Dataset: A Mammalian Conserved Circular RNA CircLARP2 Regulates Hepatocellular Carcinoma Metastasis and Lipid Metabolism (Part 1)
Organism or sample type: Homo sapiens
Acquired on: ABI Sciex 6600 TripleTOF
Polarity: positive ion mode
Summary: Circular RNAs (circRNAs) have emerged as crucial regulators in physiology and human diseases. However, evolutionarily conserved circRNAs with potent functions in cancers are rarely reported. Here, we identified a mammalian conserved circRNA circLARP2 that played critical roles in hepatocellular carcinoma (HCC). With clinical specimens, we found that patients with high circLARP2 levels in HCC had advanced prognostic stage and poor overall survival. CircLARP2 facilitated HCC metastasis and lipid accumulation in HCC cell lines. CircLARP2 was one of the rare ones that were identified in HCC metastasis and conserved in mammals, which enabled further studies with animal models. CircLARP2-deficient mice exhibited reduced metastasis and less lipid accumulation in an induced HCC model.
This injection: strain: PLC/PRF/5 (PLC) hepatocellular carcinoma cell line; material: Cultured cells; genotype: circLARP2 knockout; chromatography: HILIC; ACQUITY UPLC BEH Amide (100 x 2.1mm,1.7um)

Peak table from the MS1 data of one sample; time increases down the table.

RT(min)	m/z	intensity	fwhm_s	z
10.46	758.626	2.8e6	5	-
10.48	782.565	1.8e7	10	1
10.49	1490.148	8.7e6	5	-
10.51	496.338	3.9e6	15	-
10.52	217.856	4.3e6	24	-
10.55	707.576	1.5e7	8	-
10.55	765.600	4.9e6	9	-
10.55	822.626	3.8e6	5	-
10.55	792.611	1.2e7	7	-
10.59	701.529	8.7e6	16	-
10.59	1571.178	7.1e6	7	-
10.59	846.635	6.5e6	9	1
10.60	1552.129	1.1e7	6	1
10.61	763.549	6.9e6	5	-
10.61	1570.176	6.5e6	6	-
10.63	1596.190	8.7e6	6	1
10.63	217.851	3.6e6	17	-
10.64	757.622	7.2e6	6	-
10.65	1578.146	2.5e7	6	1
10.65	1557.199	8.2e6	16	-
10.65	819.571	7.4e6	5	-
10.65	785.585	3.8e6	22	-
10.65	602.521	3.4e6	6	-
10.66	863.632	1.1e7	9	-
10.66	818.568	8.6e6	7	-
10.66	1622.207	6.8e6	6	1
10.66	771.572	3.2e6	5	-
10.68	743.541	9.3e6	7	-
10.68	712.526	7.8e6	8	1
10.68	601.518	7.4e6	8	-
10.68	1518.182	1.7e7	9	-
10.68	1558.198	5.8e6	9	-
10.69	282.278	6.7e6	7	-
10.69	1528.132	3.6e6	6	-
10.70	502.497	2.0e7	5	-
10.70	742.538	1.8e7	7	-
10.70	606.553	1.8e7	11	1
10.70	490.497	4.4e6	4	-
10.70	1519.185	1.8e7	7	-
10.70	1562.152	5.6e6	6	1
10.70	1524.140	4.4e6	6	-
10.71	1554.154	6.5e6	4	-
10.71	1532.183	3.3e6	8	-
10.72	503.501	7.3e6	7	-
10.73	782.604	2.6e7	10	1
10.73	808.581	2.2e7	12	1
10.73	738.542	2.2e7	7	1
10.73	730.537	5.4e6	8	-
10.73	1545.197	5.1e6	9	-
10.73	1493.169	4.8e6	12	-
10.73	635.539	4.5e6	5	-
10.73	1525.136	3.7e6	5	-
10.75	808.620	1.5e7	8	1
10.75	1604.197	1.3e7	7	1
10.75	1537.136	9.6e6	5	1
10.75	1511.125	3.9e6	5	-
10.75	1566.177	3.5e6	7	-
10.75	890.652	3.1e6	8	-
10.75	804.577	2.7e6	6	-
10.76	627.533	1.3e7	7	-
10.76	1579.184	7.1e6	6	-
10.76	364.260	6.3e6	7	-
10.76	773.585	5.8e6	8	-
10.76	783.569	4.4e6	14	-
10.76	1607.213	4.1e6	10	-
10.76	1504.162	3.7e6	4	-
10.76	840.585	3.4e6	5	-
10.76	494.566	2.0e6	6	-
10.77	700.526	1.6e7	16	-
10.77	559.508	2.5e6	4	-
10.78	692.521	1.7e7	6	1
10.78	888.646	1.6e7	7	1
10.78	764.558	1.4e7	8	1
10.78	802.572	1.3e7	6	-
10.78	551.503	8.7e6	6	1
10.78	806.605	4.2e6	9	-
10.78	1630.215	3.1e6	5	1
10.78	1496.161	2.8e6	5	1
10.78	743.576	2.6e6	7	-
10.78	731.542	2.3e6	5	-
10.78	510.297	1.6e6	3	-
10.79	1508.163	1.1e7	8	1
10.79	609.523	1.1e7	6	1
10.79	1530.177	7.3e6	7	1
10.79	834.596	6.3e6	8	1
10.79	1528.164	5.0e6	5	1
10.79	731.606	4.0e6	16	-
10.79	1567.185	3.6e6	6	-
10.79	674.510	3.0e6	7	-
10.79	636.542	2.9e6	5	-
10.80	1534.177	2.6e7	12	1
10.80	1598.208	1.7e7	9	1
10.80	844.620	1.4e7	6	1
10.80	1580.197	8.9e6	10	1
10.80	891.593	8.0e6	6	1
10.80	387.288	4.5e6	6	-
10.80	1625.228	4.1e6	6	-
10.80	1516.160	3.3e6	6	1
10.80	266.283	2.5e6	6	-
10.80	1569.199	2.3e6	6	-
10.81	1554.182	9.4e6	6	1
10.81	756.552	7.4e6	8	-
10.81	1544.193	6.7e6	11	-
10.81	803.576	6.1e6	8	-
10.81	816.575	5.6e6	8	-
10.81	1588.207	5.3e6	6	-
10.81	1537.171	4.6e6	4	-
10.81	936.650	3.5e6	6	-
10.83	908.620	1.1e7	6	1
10.83	745.622	6.0e6	7	1
10.83	1468.070	3.3e6	5	1
10.83	780.551	2.7e6	5	-
10.83	1592.198	2.4e6	7	1
10.84	585.523	4.6e6	5	1
10.84	1609.122	3.8e6	4	1
10.84	269.210	2.1e6	10	-
10.85	1560.194	2.2e7	10	1
10.85	546.523	1.2e7	6	1
10.85	758.567	1.0e7	23	-
10.85	1586.206	6.8e6	6	1
10.85	1583.215	5.8e6	14	-
10.85	816.626	4.4e6	8	-
10.85	1570.206	3.4e6	6	-
10.85	874.630	3.3e6	4	-
10.85	1467.115	3.3e6	4	-
10.85	1608.220	3.0e6	13	-
10.86	1504.129	2.1e7	6	1
10.86	548.539	8.4e6	6	1
10.86	848.615	6.3e6	6	1
10.86	1444.072	5.2e6	4	1
10.86	564.534	3.2e6	4	-
10.87	740.519	1.0e7	5	1
10.87	728.602	1.0e7	6	1
10.89	710.592	1.7e7	6	1
10.89	1492.132	1.3e7	6	1
10.89	1478.116	1.1e7	6	1
10.89	716.557	4.5e6	17	-
10.89	778.610	4.3e6	22	-
10.89	1466.109	3.2e6	8	-
10.89	834.636	2.9e6	15	-
10.90	798.594	2.2e7	6	1
10.90	495.265	9.7e6	6	1
10.90	308.294	7.5e6	11	-
10.90	1380.985	4.6e6	5	-
10.90	313.273	3.2e6	11	-
10.91	809.653	2.5e7	8	1
10.91	680.479	2.3e7	6	1
10.91	551.328	2.2e7	6	1
10.91	723.510	2.0e7	6	1
10.91	736.542	1.8e7	6	1
10.91	824.612	1.4e7	8	1
10.91	1342.925	6.7e6	3	1
10.91	703.573	4.1e6	21	-
10.91	832.620	3.2e6	7	-
10.91	1594.209	3.1e6	14	1
10.91	439.203	3.0e6	5	-
10.91	819.652	2.5e6	5	-
10.92	688.526	2.5e7	8	1
10.92	738.542	2.2e7	7	1
10.92	756.588	2.1e7	8	1
10.92	765.576	1.6e7	6	-
10.92	751.560	6.2e6	4	-
10.92	1456.072	3.2e6	4	-
10.93	1554.146	9.9e6	6	1
10.93	1528.130	4.0e6	6	1
10.93	806.566	3.2e6	13	-
10.93	658.584	2.9e6	6	-
10.95	1504.165	2.1e7	8	-
10.95	1530.147	1.3e7	8	-
10.95	1542.145	8.3e6	8	1
10.95	1519.152	7.6e6	6	-
10.95	1532.157	6.0e6	8	-
10.95	839.522	5.0e6	4	-
10.95	1480.155	3.5e6	5	-
10.95	339.289	3.5e6	14	-
10.95	1483.089	2.6e6	4	-
10.96	341.305	5.7e6	8	-
10.96	850.630	4.8e6	13	1
10.96	1544.165	2.7e6	7	-
10.96	330.278	2.6e6	6	-
10.97	657.581	5.6e6	9	-
10.97	767.537	3.2e6	10	-
10.97	807.609	1.9e6	4	-
10.98	862.630	2.3e7	9	1
10.98	653.549	2.1e7	8	1
10.98	1505.170	1.8e7	7	1
10.98	771.562	1.8e7	7	-
10.98	838.519	1.0e7	6	-
10.98	714.541	9.9e6	9	1
10.98	1478.150	9.5e6	6	1
10.98	764.557	8.8e6	4	-
10.98	1539.110	7.8e6	7	-
10.98	1562.105	5.8e6	4	1
10.98	1589.171	3.6e6	5	-
10.98	1496.098	2.4e6	4	-
10.99	1466.156	6.0e6	7	-
11.00	766.533	7.0e6	9	-
11.00	740.553	5.8e6	10	-
11.00	1470.085	3.6e6	12	-
11.00	478.329	2.9e6	6	-
